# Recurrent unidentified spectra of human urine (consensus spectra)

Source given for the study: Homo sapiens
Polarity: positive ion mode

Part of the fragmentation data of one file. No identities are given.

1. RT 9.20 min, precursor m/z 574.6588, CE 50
|MZ|Int.|
|---|---|
|311.0507|999|
|288.0478|964|
|302.0454|893|
|259.0746|721|
|206.0107|495|
|91.0530|445|
|297.0531|422|
|197.0055|418|
|277.0851|374|
|230.0206|360|
|239.0259|350|
|279.0426|332|
|253.0233|318|
|244.0179|299|
|274.0384|284|
|256.0362|274|
|293.0400|250|
|265.0920|247|
|234.0202|237|
|289.0561|215|
|266.0954|204|
|243.0243|186|
|215.0159|154|
|309.0817|152|
|293.0578|147|
|310.0850|144|
|267.0644|124|
|252.0292|118|
|320.0561|117|
|273.0310|110|
|247.0316|109|
|264.0296|101|
|130.0487|97|
|229.0267|90|
|84.0431|84|
|250.0322|75|

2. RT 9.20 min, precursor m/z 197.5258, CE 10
|MZ|Int.|
|---|---|
|195.0232|999|
|186.0179|527|
|156.9657|107|
|97.0279|99|
|121.0280|86|
|177.0125|68|
|194.9967|56|
|174.9764|50|

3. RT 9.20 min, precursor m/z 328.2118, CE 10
|MZ|Int.|
|---|---|
|328.2118|999|
|152.0702|9|
|287.1003|8|
|283.1749|7|
|269.1384|6|
|167.1063|5|

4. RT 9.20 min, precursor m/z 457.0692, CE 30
|MZ|Int.|
|---|---|
|275.0474|999|
|234.0208|861|
|293.0580|385|
|273.0318|239|
|319.0373|177|
|232.0416|171|
|274.0394|155|
|276.0503|93|
|354.0422|87|
|208.0051|81|
|235.0240|67|
|157.9894|63|
|226.9872|56|
|128.0702|54|
|355.0452|50|
|301.0268|40|

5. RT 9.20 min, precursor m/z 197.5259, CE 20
|MZ|Int.|
|---|---|
|121.0280|999|
|97.0279|518|
|140.0703|463|
|194.9965|431|
|112.9757|297|
|154.0860|283|
|73.0278|201|
|195.0232|179|
|155.9742|152|
|170.9963|136|
|122.0313|130|
|189.0070|126|
|186.0179|122|
|173.9848|120|
|115.9637|116|
|85.0278|115|
|156.9656|105|
|156.0071|98|
|115.0385|83|
|152.0163|80|
|69.0328|74|
|113.9633|73|
|113.0229|72|
|56.9641|66|
|139.0387|62|
|154.0319|61|
|110.0595|61|
|143.0012|59|
|176.9858|59|
|98.9749|58|
|141.0183|57|
|177.0128|56|
|108.0804|53|
|128.9857|48|
|161.0120|48|
|159.0286|46|

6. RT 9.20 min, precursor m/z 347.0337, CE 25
|MZ|Int.|
|---|---|
|262.9899|999|
|244.9792|898|
|287.0009|709|
|305.0117|597|
|223.0392|478|
|241.0496|341|
|226.0146|334|
|199.0279|300|
|183.0088|281|
|201.0195|262|
|181.0173|261|
|226.9690|116|
|199.0038|75|
|323.0223|73|
|281.0004|70|
|225.0545|69|
|116.9971|68|
|171.0806|62|
|85.0286|61|
|163.0067|61|
|242.0093|59|
|305.9720|56|
|214.9646|47|
|135.0077|42|
|208.9878|41|
|86.0966|40|
|203.0815|40|

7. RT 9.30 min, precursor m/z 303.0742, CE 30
|MZ|Int.|
|---|---|
|159.0911|999|
|91.0536|724|
|259.0746|635|
|134.0119|583|
|116.0012|560|
|277.0859|533|
|206.0485|474|
|97.9907|417|
|207.0305|404|
|85.0277|398|
|198.0250|359|
|218.0488|358|
|236.0591|354|
|141.0365|310|
|224.0590|285|
|130.0493|265|
|260.0595|252|
|176.0302|244|
|114.0543|229|
|170.0594|224|
|294.0597|219|
|272.0648|201|
|116.0700|197|
|285.0546|176|
|70.0643|171|
|144.0803|170|
|243.0685|157|
|132.0800|156|
|225.0302|155|
|84.0436|147|
|278.0700|143|
|158.0119|140|
|130.0644|139|
|245.0385|138|
|189.0197|136|
|244.0439|136|

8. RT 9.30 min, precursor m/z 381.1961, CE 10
|MZ|Int.|
|---|---|
|117.0841|999|
|277.0478|111|
|265.1180|60|

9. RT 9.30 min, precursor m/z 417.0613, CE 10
|MZ|Int.|
|---|---|
|394.0445|999|
|376.0341|334|
|412.0555|273|
|334.0236|233|
|316.0133|176|
|241.1071|95|
|288.0180|65|
|375.9824|48|

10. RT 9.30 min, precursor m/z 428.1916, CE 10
|MZ|Int.|
|---|---|
|428.1910|999|
|386.9823|204|
|387.0169|176|
|405.0272|63|
|252.1595|54|
|178.2257|39|
|387.9803|33|
|348.0125|25|
|251.1250|22|
|388.0206|17|
|269.2106|16|
|252.1275|14|
|307.0294|14|
|318.9222|13|
|404.9990|13|
|84.0517|13|
|159.9888|12|
|143.0784|11|
|330.3831|11|
|77.0123|8|

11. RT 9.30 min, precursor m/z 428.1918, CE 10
|MZ|Int.|
|---|---|
|428.1911|999|
|387.0168|190|
|252.1590|66|
|386.9828|54|
|252.1279|54|
|405.0265|54|
|251.1252|24|
|269.2112|21|
|235.0313|21|
|371.3315|21|
|226.0702|20|
|69.0869|20|
|284.9820|18|
|196.8670|18|
|349.7470|17|
|91.9192|13|
|406.3649|13|
|201.0844|11|
|64.0032|11|
|53.9221|11|

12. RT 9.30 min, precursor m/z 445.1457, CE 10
|MZ|Int.|
|---|---|
|209.0809|999|
|177.0546|159|
|250.1797|86|
|367.1031|74|
|385.1126|70|
|269.1013|41|
|61.0396|41|

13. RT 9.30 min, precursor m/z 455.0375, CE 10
|MZ|Int.|
|---|---|
|395.0043|999|
|279.0050|454|
|297.0154|224|
|455.0386|145|
|295.0238|55|
|258.7244|47|
|110.0016|46|
|376.9981|45|
|398.4330|43|
|218.9750|42|
|103.8972|42|
|256.0081|41|
|132.8420|41|

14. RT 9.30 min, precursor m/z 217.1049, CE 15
|MZ|Int.|
|---|---|
|217.1049|999|

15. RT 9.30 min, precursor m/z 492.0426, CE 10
|MZ|Int.|
|---|---|
|305.0119|999|
|287.0015|827|
|395.0594|663|
|468.9919|150|
|323.0228|143|
|469.0322|139|
|413.0701|139|
|371.0253|108|
|492.0437|91|
|475.0152|90|
|353.9990|85|
|451.0190|77|
|366.9578|74|
|384.9680|58|
|64.9045|54|
|403.1218|54|
|484.1842|53|
|303.9962|52|
|107.0026|50|
|231.2921|49|

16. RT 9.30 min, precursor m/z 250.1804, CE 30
|MZ|Int.|
|---|---|
|58.0652|999|

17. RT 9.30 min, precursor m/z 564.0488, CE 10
|MZ|Int.|
|---|---|
|564.0490|999|
|406.0269|400|
|388.0162|229|
|455.9905|144|
|394.0456|127|
|424.0388|92|
|474.0013|66|
|412.0547|56|
|226.7921|22|
|294.1991|22|
|444.8071|21|
|522.9995|21|
|178.2270|21|
|75.9624|18|

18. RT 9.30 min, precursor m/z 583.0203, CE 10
|MZ|Int.|
|---|---|
|395.0049|999|
|583.0203|377|
|406.9874|142|
|424.9962|80|
|394.0062|72|
|494.4684|47|
|61.0859|47|
|418.1783|47|
|354.9476|45|
|469.1061|45|
|266.1529|44|
|364.7058|42|
|265.8517|41|

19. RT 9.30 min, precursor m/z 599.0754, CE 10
|MZ|Int.|
|---|---|
|599.0752|999|
|411.0606|214|
|423.0428|153|
|441.0539|125|
|162.8342|29|
|539.0523|26|
|553.6121|25|
|504.1652|23|
|290.3366|23|
|197.8844|23|
|366.3727|22|
|187.9167|22|
|109.0553|22|
|258.7892|20|
|355.7900|16|
|283.9839|15|
|73.1001|12|
|471.3443|12|
|344.4130|12|

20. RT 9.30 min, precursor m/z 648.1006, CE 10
|MZ|Int.|
|---|---|
|360.0692|999|
|338.0874|758|
|472.0553|49|

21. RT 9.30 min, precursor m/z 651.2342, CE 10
|MZ|Int.|
|---|---|
|530.2141|999|
|651.2359|186|
|330.1495|63|
|563.9380|52|
|486.4778|48|
|574.9486|44|
|250.8888|44|
|339.9982|40|

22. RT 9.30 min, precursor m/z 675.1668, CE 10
|MZ|Int.|
|---|---|
|338.0869|999|
|204.0865|87|
|309.9911|43|
|414.3573|42|
|63.9777|41|
|149.9683|41|

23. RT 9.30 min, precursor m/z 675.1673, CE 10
|MZ|Int.|
|---|---|
|338.0870|999|

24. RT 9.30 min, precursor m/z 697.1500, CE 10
|MZ|Int.|
|---|---|
|360.0690|999|

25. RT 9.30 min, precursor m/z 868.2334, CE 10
|MZ|Int.|
|---|---|
|868.2329|999|
|560.1307|560|
|604.1208|398|
|605.1262|121|
|736.6756|42|
|287.0965|40|
|561.1336|40|

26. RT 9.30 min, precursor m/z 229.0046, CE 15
|MZ|Int.|
|---|---|
|201.0097|999|
|131.0492|204|
|158.9880|171|
|186.9828|138|
|149.0596|91|
|229.0044|75|
|181.0970|67|
|182.9991|44|
|201.1234|41|

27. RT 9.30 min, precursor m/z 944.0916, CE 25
|MZ|Int.|
|---|---|
|333.9734|999|
|351.9840|215|
|374.0380|164|
|315.9629|146|
|453.9947|101|
|491.9955|75|
|412.0385|56|
|352.0149|53|

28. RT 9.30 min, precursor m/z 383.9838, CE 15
|MZ|Int.|
|---|---|
|360.9675|999|
|304.0267|866|
|281.0106|525|
|208.0949|389|
|342.9578|113|
|207.0654|111|
|383.9849|97|
|360.8253|91|
|378.9776|89|
|208.0682|80|
|262.9998|66|
|260.2786|47|
|244.8203|44|
|264.1747|43|
|252.0367|41|

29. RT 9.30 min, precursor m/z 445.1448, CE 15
|MZ|Int.|
|---|---|
|209.0807|999|
|177.0546|115|
|269.1010|86|
|269.1363|82|
|61.0395|62|
|232.9858|52|

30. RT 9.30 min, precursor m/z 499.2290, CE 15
|MZ|Int.|
|---|---|
|499.2283|999|
|379.1862|94|
|178.2275|42|
|442.7767|34|
|311.0188|34|
|354.7617|31|
|495.0168|31|
|398.7084|27|
|493.3578|27|
|327.1524|27|
|288.7167|25|
|381.3540|24|
|59.9784|16|
|91.0861|15|
|51.0214|15|
